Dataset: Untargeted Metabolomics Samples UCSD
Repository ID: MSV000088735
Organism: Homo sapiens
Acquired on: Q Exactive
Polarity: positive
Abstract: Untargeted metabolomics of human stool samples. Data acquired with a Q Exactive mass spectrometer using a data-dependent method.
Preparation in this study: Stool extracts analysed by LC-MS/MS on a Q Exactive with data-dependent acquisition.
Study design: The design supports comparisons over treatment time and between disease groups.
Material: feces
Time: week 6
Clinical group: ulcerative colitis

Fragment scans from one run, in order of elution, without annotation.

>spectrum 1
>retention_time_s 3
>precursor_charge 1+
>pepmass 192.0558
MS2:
1) 87.0917 : 4
2) 107.9599 : 11
3) 149.0135 : 12
4) 151.0292 : 100
5) 151.9499 : 4
6) 153.0273 : 15
7) 167.0241 : 9
8) 169.0397 : 54
9) 171.0377 : 9
10) 179.0353 : 10
$$$$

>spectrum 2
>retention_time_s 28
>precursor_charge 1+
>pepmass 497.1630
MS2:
1) 70.0654 : 21
2) 75.9735 : 6
3) 80.9639 : 7
4) 84.0808 : 22
5) 91.8914 : 16
6) 105.9253 : 6
7) 112.1427 : 6
8) 116.0708 : 13
9) 125.0823 : 7
10) 126.0551 : 9
11) 129.1025 : 11
12) 130.0863 : 8
13) 134.0972 : 8
14) 134.1157 : 8
15) 138.0554 : 7
16) 156.0672 : 7
17) 156.0755 : 7
18) 316.3170 : 9
19) 358.8524 : 9
20) 378.3130 : 9
21) 484.2190 : 8
22) 497.1628 : 100
$$$$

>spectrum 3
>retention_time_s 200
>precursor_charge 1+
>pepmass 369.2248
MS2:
1) 84.0808 : 2
2) 112.1121 : 4
3) 117.0701 : 2
4) 119.9690 : 2
5) 123.0807 : 2
6) 124.0758 : 2
7) 159.1172 : 2
8) 185.1325 : 2
9) 197.2303 : 2
10) 211.1813 : 2
11) 271.1339 : 2
12) 299.1638 : 2
13) 317.1745 : 3
14) 369.2248 : 100
$$$$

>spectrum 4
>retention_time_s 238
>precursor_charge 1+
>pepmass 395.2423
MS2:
1) 69.0701 : 49
2) 81.0700 : 44
3) 95.0855 : 42
4) 109.1014 : 41
5) 119.0859 : 39
6) 121.1011 : 48
7) 126.0224 : 82
8) 133.1016 : 40
9) 135.0806 : 44
10) 145.1012 : 37
11) 159.1164 : 41
12) 161.0961 : 49
13) 192.9233 : 40
14) 215.1790 : 45
15) 236.0363 : 36
16) 239.2401 : 34
17) 257.1098 : 37
18) 286.1453 : 37
19) 322.2358 : 42
20) 338.8259 : 37
21) 342.1781 : 36
22) 395.2404 : 100
$$$$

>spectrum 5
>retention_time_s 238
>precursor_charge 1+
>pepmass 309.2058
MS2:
1) 55.0546 : 31
2) 69.0701 : 38
3) 81.0700 : 81
4) 86.0965 : 89
5) 90.9765 : 64
6) 91.8915 : 38
7) 93.0698 : 53
8) 95.0855 : 57
9) 97.0647 : 44
10) 105.0698 : 34
11) 109.0648 : 61
12) 117.9626 : 32
13) 123.0803 : 62
14) 124.8618 : 32
15) 133.1012 : 62
16) 135.1172 : 48
17) 144.0807 : 41
18) 255.1741 : 45
19) 273.1847 : 100
20) 286.7708 : 33
21) 291.1956 : 62
$$$$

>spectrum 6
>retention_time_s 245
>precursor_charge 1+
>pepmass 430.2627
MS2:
1) 81.0700 : 52
2) 93.0699 : 42
3) 95.0856 : 59
4) 107.0856 : 41
5) 109.1014 : 71
6) 119.0857 : 48
7) 123.0806 : 40
8) 127.1119 : 63
9) 133.1013 : 43
10) 145.1013 : 46
11) 149.0960 : 42
12) 159.1170 : 59
13) 171.1167 : 36
14) 211.1483 : 46
15) 217.1224 : 41
16) 229.1586 : 81
17) 247.1689 : 67
18) 265.1792 : 49
19) 323.2005 : 61
20) 341.2114 : 82
21) 359.2211 : 75
22) 430.2633 : 100
$$$$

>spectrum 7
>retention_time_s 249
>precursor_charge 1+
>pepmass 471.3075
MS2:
1) 67.0546 : 8
2) 79.0544 : 8
3) 81.0700 : 16
4) 85.0649 : 13
5) 93.0701 : 12
6) 95.0856 : 13
7) 105.0700 : 9
8) 109.1011 : 11
9) 119.0859 : 14
10) 123.0807 : 9
11) 133.1015 : 9
12) 145.1013 : 9
13) 147.1170 : 16
14) 159.1169 : 14
15) 161.1319 : 11
16) 165.0911 : 12
17) 180.1022 : 15
18) 183.1172 : 10
19) 185.1327 : 12
20) 429.2611 : 22
21) 430.2625 : 17
22) 471.3083 : 100
$$$$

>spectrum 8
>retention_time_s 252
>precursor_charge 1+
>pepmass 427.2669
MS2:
1) 67.0545 : 8
2) 79.0544 : 7
3) 81.0700 : 15
4) 83.0854 : 7
5) 84.0809 : 7
6) 93.0698 : 14
7) 95.0854 : 14
8) 97.0647 : 11
9) 103.0390 : 8
10) 121.1011 : 10
11) 133.1014 : 10
12) 137.0962 : 8
13) 145.1011 : 8
14) 149.8268 : 7
15) 161.0582 : 6
16) 163.1748 : 6
17) 171.0803 : 7
18) 187.1484 : 7
19) 272.7302 : 7
20) 343.2242 : 7
21) 375.2534 : 9
22) 427.2672 : 100
$$$$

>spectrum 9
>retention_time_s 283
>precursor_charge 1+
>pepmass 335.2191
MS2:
1) 81.0698 : 2
2) 86.0965 : 3
3) 90.9766 : 5
4) 91.8917 : 3
5) 97.0649 : 2
6) 98.9841 : 3
7) 122.0338 : 2
8) 147.1173 : 2
9) 195.0991 : 2
10) 232.9712 : 2
11) 335.2191 : 100
$$$$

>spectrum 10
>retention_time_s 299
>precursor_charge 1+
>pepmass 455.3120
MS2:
1) 56.0208 : 5
2) 60.0297 : 5
3) 81.0699 : 9
4) 84.0808 : 10
5) 87.0264 : 6
6) 89.0596 : 5
7) 90.9767 : 14
8) 91.8912 : 8
9) 93.0699 : 9
10) 95.0855 : 9
11) 107.0856 : 6
12) 114.1158 : 5
13) 132.8297 : 5
14) 133.1015 : 10
15) 165.0912 : 6
16) 173.1328 : 7
17) 185.0676 : 7
18) 193.8712 : 7
19) 271.1269 : 6
20) 279.1885 : 6
21) 442.3705 : 6
22) 455.3128 : 100
$$$$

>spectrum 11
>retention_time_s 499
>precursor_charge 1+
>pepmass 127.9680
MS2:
1) 77.0012 : 36
2) 85.0069 : 4
3) 86.0064 : 100
4) 95.0117 : 5
5) 111.9684 : 54
6) 112.9668 : 7
$$$$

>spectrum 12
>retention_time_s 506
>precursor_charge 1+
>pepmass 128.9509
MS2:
1) 77.9989 : 34
2) 86.0064 : 7
3) 87.0041 : 100
4) 88.9526 : 4
5) 96.0093 : 4
6) 111.9684 : 4
7) 112.9668 : 7
8) 113.9638 : 61
$$$$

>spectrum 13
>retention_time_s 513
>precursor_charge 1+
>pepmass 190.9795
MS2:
1) 59.0495 : 6
2) 82.0139 : 7
3) 100.0242 : 8
4) 105.9630 : 88
5) 107.9599 : 18
6) 110.0088 : 30
7) 121.9663 : 20
8) 123.9645 : 16
9) 128.0194 : 100
10) 146.0299 : 8
11) 149.9529 : 31
12) 151.0354 : 5
13) 151.9498 : 8
14) 166.9813 : 4
15) 167.9633 : 9
$$$$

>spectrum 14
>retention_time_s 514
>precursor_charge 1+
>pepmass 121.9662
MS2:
1) 56.9652 : 24
2) 61.0077 : 4
3) 62.9294 : 9
4) 70.0128 : 48
5) 79.0180 : 100
6) 88.0232 : 26
7) 103.9556 : 4
8) 121.9663 : 13
$$$$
